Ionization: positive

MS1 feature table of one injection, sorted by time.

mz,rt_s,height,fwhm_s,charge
130.966,198,5.1e1,21,-
141.957,199,4.0e1,8,-
494.165,199,1.4e1,3,-
112.960,199,1.6e1,6,-
112.012,199,1.3e1,7,-
145.927,199,1.2e1,5,-
727.182,201,1.1e1,3,-
757.197,201,2.6e1,4,-
111.017,201,2.6e1,13,-
227.162,201,1.9e1,3,-
599.154,204,2.5e1,5,-
112.957,204,1.2e1,3,-
111.978,204,1.1e1,5,-
186.959,206,3.9e1,5,-
147.041,206,1.5e1,6,-
503.202,206,1.4e1,4,-
159.961,208,1.4e1,5,-
141.960,209,3.4e1,3,-
115.965,209,1.3e1,6,-
114.968,210,1.8e1,4,-
611.154,210,6.5e1,4,-
145.931,211,1.7e1,4,-
612.142,211,2.1e1,3,-
111.985,211,1.5e1,5,-
186.954,213,2.8e1,5,-
111.982,213,2.0e1,6,-
141.957,213,3.7e1,9,-
117.087,214,2.6e1,3,-
127.072,214,1.9e1,3,-
112.951,214,1.6e1,5,-
743.199,214,2.1e1,4,-
457.106,214,2.0e1,4,-
114.969,215,1.1e1,5,-
436.169,217,6.4e1,9,-
579.126,217,6.7e1,3,-
608.606,217,2.7e1,3,-
584.983,217,1.3e1,5,-
115.961,217,1.1e1,4,-
437.184,219,1.1e1,3,-
177.053,219,7.2e1,3,-
159.961,219,1.2e1,5,-
468.112,220,1.8e1,2,-
449.101,221,5.3e1,3,-
467.116,221,4.3e1,4,-
114.971,221,1.5e1,3,-
450.114,221,1.5e1,4,-
186.953,222,3.2e1,6,-
113.964,222,6.4e1,12,-
263.138,222,1.5e1,4,-
111.983,222,1.4e1,4,-
401.150,223,3.0e1,3,-
773.207,223,2.6e1,4,-
143.956,223,1.2e1,4,-
186.956,224,3.1e1,7,-
727.194,224,1.7e1,4,-
111.018,225,3.2e1,30,-
114.968,225,1.4e1,4,-
145.932,225,1.2e1,6,-
100.506,225,1.1e1,8,-
141.957,226,3.5e1,8,-
117.936,226,1.5e1,3,-
420.242,226,1.3e1,3,-
158.003,226,1.6e1,11,-
596.156,227,6.7e1,3,-
652.066,227,1.1e1,3,-
597.149,228,5.1e1,4,-
406.156,228,5.0e1,12,-
579.122,228,6.4e1,8,-
1163.277,228,2.4e1,3,-
680.051,229,5.2e1,5,-
675.071,229,2.3e1,2,-
724.007,229,1.2e1,5,-
680.066,229,4.8e1,6,-
111.984,229,1.3e1,10,-
145.929,229,1.2e1,5,-
406.162,230,6.0e1,8,-
114.974,230,1.3e1,6,-
727.193,230,6.3e1,3,-
177.053,230,1.6e1,4,-
924.615,231,1.4e1,4,-
608.106,231,5.0e1,9,2
607.593,231,3.9e1,3,-
602.083,232,1.3e1,6,-
635.067,232,3.9e1,4,-
1182.195,233,3.7e1,2,-
341.131,233,2.3e1,3,-
112.011,233,1.1e1,4,-
141.956,234,3.2e1,3,-
1230.214,234,1.1e1,3,-
723.074,235,3.1e1,3,-
611.862,235,1.6e1,3,-
209.148,235,4.6e1,3,-
141.960,235,3.3e1,4,-
667.070,235,3.3e1,3,-
609.135,236,7.0e1,2,-
1275.204,236,5.4e1,3,-
333.040,236,2.4e1,3,-
615.103,236,2.3e1,5,-
215.128,236,1.1e1,3,-
662.046,236,1.6e1,5,-
515.136,237,5.2e1,2,-
727.195,238,5.1e1,2,-
158.004,240,1.4e1,11,-
432.005,240,3.1e1,3,-
111.987,240,1.7e1,6,-
435.966,241,4.0e1,5,-
353.043,241,4.3e1,6,-
141.956,241,3.2e1,13,-
442.118,241,2.1e1,3,-
433.993,241,1.2e1,5,-
652.803,242,6.2e1,2,-
653.798,242,1.9e1,4,-
130.965,244,5.8e1,21,-
156.967,244,1.3e1,2,-
112.958,244,1.2e1,14,-
957.136,244,2.9e1,3,-
111.981,244,1.9e1,3,-
956.112,245,3.4e1,4,-
433.104,245,2.9e1,3,-
436.003,246,3.5e1,5,-
293.059,246,2.5e1,4,-
434.008,246,4.5e1,4,-
788.218,246,2.3e1,4,-
612.149,247,4.5e1,3,-
322.169,247,3.9e1,3,-
431.096,247,2.6e1,3,-
111.980,247,1.5e1,3,-
448.095,248,6.6e1,3,-
151.035,248,4.5e1,4,-
481.101,248,1.9e1,3,-
114.969,248,1.3e1,3,-
618.573,250,1.7e1,5,-
1749.362,250,1.3e1,3,-
664.060,250,6.5e1,3,1
1182.188,250,6.0e1,3,-
1151.269,250,5.1e1,3,-
330.544,250,3.2e1,3,-
569.152,250,2.6e1,4,-
1747.306,251,2.0e1,4,-
659.084,251,2.0e1,4,-
139.988,251,1.1e1,8,-
181.044,252,5.0e1,3,-
337.053,252,2.7e1,3,-
110.016,252,1.5e1,5,-
128.951,253,5.0e1,63,-
111.017,253,2.9e1,21,-
141.959,254,3.2e1,12,-
112.012,254,1.5e1,7,-
145.930,255,1.5e1,10,-
237.187,255,4.1e1,3,-
581.148,255,1.1e1,3,-
325.037,257,2.1e1,4,-
614.131,257,1.1e1,3,-
650.081,257,4.8e1,4,-
633.114,257,3.1e1,4,-
449.105,257,2.7e1,3,-
651.083,258,4.5e1,4,-
1212.282,258,3.0e1,2,-
552.303,258,3.0e1,2,-
111.016,260,3.4e1,6,-
338.081,261,6.7e1,5,-
111.981,261,1.2e1,4,-
100.507,262,1.3e1,5,-
112.015,263,1.6e1,4,-
179.067,263,6.0e1,2,-
779.160,263,5.2e1,4,-
810.097,263,5.1e1,3,-
105.032,263,2.2e1,2,-
664.066,265,2.3e1,4,-
1302.223,265,7.2e1,3,-
786.176,265,2.0e1,3,-
577.151,265,1.7e1,4,-
768.070,265,1.5e1,4,-
1303.245,266,5.3e1,3,1
841.110,266,3.1e1,3,-
625.865,266,1.6e1,5,-
209.077,268,1.1e1,6,-
115.964,268,1.5e1,4,-
579.171,269,4.4e1,7,-
496.208,269,3.4e1,3,-
737.071,270,2.4e1,4,-
155.035,270,1.6e1,6,-
114.972,270,1.2e1,6,-
157.999,270,1.1e1,3,-
611.149,270,3.1e1,6,-
110.017,271,1.5e1,7,-
715.129,272,7.2e1,4,-
682.121,272,3.5e1,4,-
579.158,272,3.0e1,4,-
777.071,272,1.9e1,3,-
279.168,272,7.0e1,3,-
159.960,273,1.2e1,6,-
111.017,274,4.3e1,24,-
141.954,274,3.9e1,5,-
609.156,275,2.6e1,6,-
787.194,276,5.9e1,4,-
169.976,277,1.3e1,3,-
461.768,277,2.0e1,6,-
581.149,277,1.8e1,5,-
370.238,278,1.8e1,3,-
356.224,278,1.6e1,3,-
163.132,278,3.1e1,3,-
115.963,278,1.6e1,4,-
595.166,279,6.4e1,4,-
112.957,279,1.7e1,8,-
669.161,279,7.1e1,2,-
593.140,279,6.8e1,5,-
521.187,279,4.4e1,4,-
137.059,279,2.8e1,3,-
559.145,279,2.7e1,3,-
758.198,280,7.3e1,2,-
578.154,281,1.4e1,5,-
540.240,282,2.5e1,4,-
165.053,282,2.0e1,3,-
303.045,282,1.5e1,3,-
289.987,282,1.4e1,2,-
154.989,282,1.7e1,4,-
263.083,282,1.7e1,4,-
754.245,283,1.6e1,3,-
450.103,284,3.4e1,3,-
557.145,284,2.6e1,4,-
596.160,284,1.8e1,6,-
669.134,284,1.1e1,3,-
128.951,284,5.7e1,43,-
339.073,285,7.5e1,3,-
655.184,285,3.2e1,4,-
625.173,287,1.8e1,5,-
156.965,287,1.5e1,5,-
596.150,288,1.7e1,6,-
112.013,288,2.2e1,6,-
578.154,289,1.9e1,3,-
111.978,289,1.6e1,6,-
186.955,290,4.2e1,37,-
169.978,290,1.6e1,7,-
177.049,291,6.2e1,3,-
854.112,291,4.4e1,4,-
794.170,292,7.3e1,4,-
823.187,292,6.8e1,4,-
763.175,292,5.6e1,4,1
211.131,292,1.5e1,5,-
177.053,292,6.4e1,3,-
798.150,292,3.0e1,3,-
800.205,292,2.9e1,3,-
1595.318,292,2.8e1,4,-
1624.306,292,2.5e1,3,-
648.071,293,3.8e1,4,-
795.132,293,3.6e1,5,-
827.129,293,3.2e1,4,-
649.070,293,3.2e1,3,-
798.662,293,1.9e1,3,-
625.155,294,2.2e1,5,-
110.017,295,1.8e1,9,-
145.928,295,1.6e1,14,-
154.991,295,1.4e1,3,-
347.072,295,6.7e1,3,-
112.958,295,1.2e1,4,-
141.957,296,4.3e1,8,-
595.160,296,5.6e1,18,-
207.063,297,3.8e1,4,-
171.991,297,1.2e1,4,-
145.932,297,1.3e1,3,-
567.163,298,4.1e1,5,-
579.163,298,2.8e1,3,-
139.989,298,1.3e1,7,-
158.002,298,1.3e1,6,-
182.189,298,3.7e1,4,-
115.961,298,1.9e1,12,-
314.275,298,1.1e1,4,-
347.070,299,2.5e1,3,-
112.012,299,2.1e1,7,-
355.111,299,2.8e1,5,-
112.956,300,1.4e1,5,-
671.194,301,4.4e1,5,-
438.099,301,3.1e1,4,-
510.232,301,2.0e1,3,-
595.152,302,5.2e1,12,-
111.985,302,2.2e1,5,-
115.964,302,1.8e1,12,-
672.171,302,1.4e1,4,-
171.987,303,1.1e1,3,-
331.075,303,1.9e1,4,-
145.925,304,1.3e1,5,-
258.876,304,1.2e1,3,-
112.958,305,1.7e1,7,-
113.963,305,7.0e1,43,-
111.980,305,2.2e1,5,-
186.952,307,4.4e1,11,-
114.972,307,1.2e1,5,-
318.020,307,1.1e1,4,-
351.068,307,2.4e1,2,-
787.185,308,3.7e1,5,-
139.988,308,1.2e1,5,-
552.250,308,1.1e1,4,-
801.215,309,5.9e1,7,1
141.958,310,5.0e1,14,-
130.966,311,6.5e1,88,-
128.950,311,5.9e1,14,-
639.186,311,2.3e1,3,-
112.017,312,2.1e1,10,-
477.282,312,1.6e1,3,-
433.105,313,2.0e1,2,-
110.016,313,1.6e1,12,-
141.954,313,3.4e1,5,-
401.153,314,1.7e1,8,-
111.984,315,2.1e1,5,-
247.976,315,1.5e1,2,-
105.034,315,1.8e1,4,-
115.968,315,1.5e1,6,-
111.519,315,1.1e1,3,-
891.177,316,2.5e1,3,-
169.975,317,1.6e1,15,-
875.172,317,1.4e1,6,-
1040.182,318,3.0e1,3,-
589.068,318,2.4e1,4,-
525.120,318,3.8e1,3,-
830.158,318,3.6e1,5,-
156.970,318,1.5e1,4,-
115.965,318,1.4e1,6,-
772.202,318,1.1e1,6,-
1038.172,319,6.1e1,5,-
1007.232,319,2.1e1,2,-
1531.307,319,1.4e1,2,-
829.173,319,6.4e1,4,-
141.959,319,4.4e1,5,-
110.012,320,1.7e1,9,-
845.195,321,3.1e1,4,-
112.953,321,2.4e1,3,-
111.982,321,2.2e1,10,-
112.015,323,2.0e1,12,-
141.960,324,4.1e1,3,-
112.957,325,1.7e1,3,-
520.222,326,2.2e1,5,-
186.955,326,4.2e1,5,-
159.971,326,1.1e1,3,-
659.186,329,4.3e1,5,-
141.958,329,4.2e1,8,-
745.189,332,3.8e1,5,-
157.997,332,1.4e1,4,-
139.980,332,1.1e1,4,-
186.953,332,4.2e1,5,-
491.108,332,1.5e1,7,-
112.958,332,1.2e1,4,-
759.193,333,5.0e1,3,1
721.212,333,3.7e1,4,-
801.216,333,3.2e1,4,-
115.962,333,1.7e1,11,-
145.933,334,1.8e1,7,-
761.204,334,1.5e1,3,-
171.991,334,1.5e1,5,-
186.958,334,3.7e1,4,-
141.954,335,4.6e1,4,-
114.968,336,1.6e1,9,-
100.506,336,1.5e1,9,-
171.991,338,1.5e1,3,-
186.952,339,5.0e1,10,-
599.298,339,2.8e1,4,-
112.958,340,1.4e1,4,-
112.014,340,2.5e1,10,-
111.981,340,1.8e1,5,-
567.167,341,3.7e1,4,-
405.120,342,1.7e1,4,-
241.882,342,1.1e1,5,-
692.197,343,1.1e1,5,-
156.964,343,2.1e1,8,-
159.966,343,1.4e1,3,-
739.164,343,1.1e1,4,-
773.243,345,1.7e1,5,-
772.203,346,1.2e1,4,-
171.992,346,1.8e1,5,-
330.067,348,2.4e1,4,-
154.993,348,1.7e1,5,-
579.127,349,6.0e1,5,-
112.957,349,1.6e1,3,-
558.158,350,4.9e1,5,-
219.104,350,1.3e1,5,-
759.200,351,1.8e1,3,-
559.173,351,1.4e1,4,-
113.963,351,7.5e1,71,-
139.988,351,1.6e1,4,-
169.976,352,1.9e1,11,-
755.236,352,1.2e1,3,-
117.936,352,1.1e1,8,-
121.026,354,1.6e1,4,-
139.034,355,4.1e1,4,-
237.950,355,3.2e1,4,-
110.015,355,2.1e1,6,-
115.964,356,1.7e1,18,-
186.953,356,4.8e1,10,-
100.504,356,1.2e1,4,-
1463.882,357,2.1e1,5,-
143.956,357,1.1e1,4,-
745.190,358,1.3e1,5,-
141.959,359,4.7e1,25,-
112.958,359,2.1e1,8,-
112.016,360,2.9e1,11,-
211.127,360,2.6e1,3,-
149.949,360,1.1e1,4,-
154.989,360,1.8e1,15,-
110.018,361,1.9e1,5,-
699.182,362,5.6e1,5,-
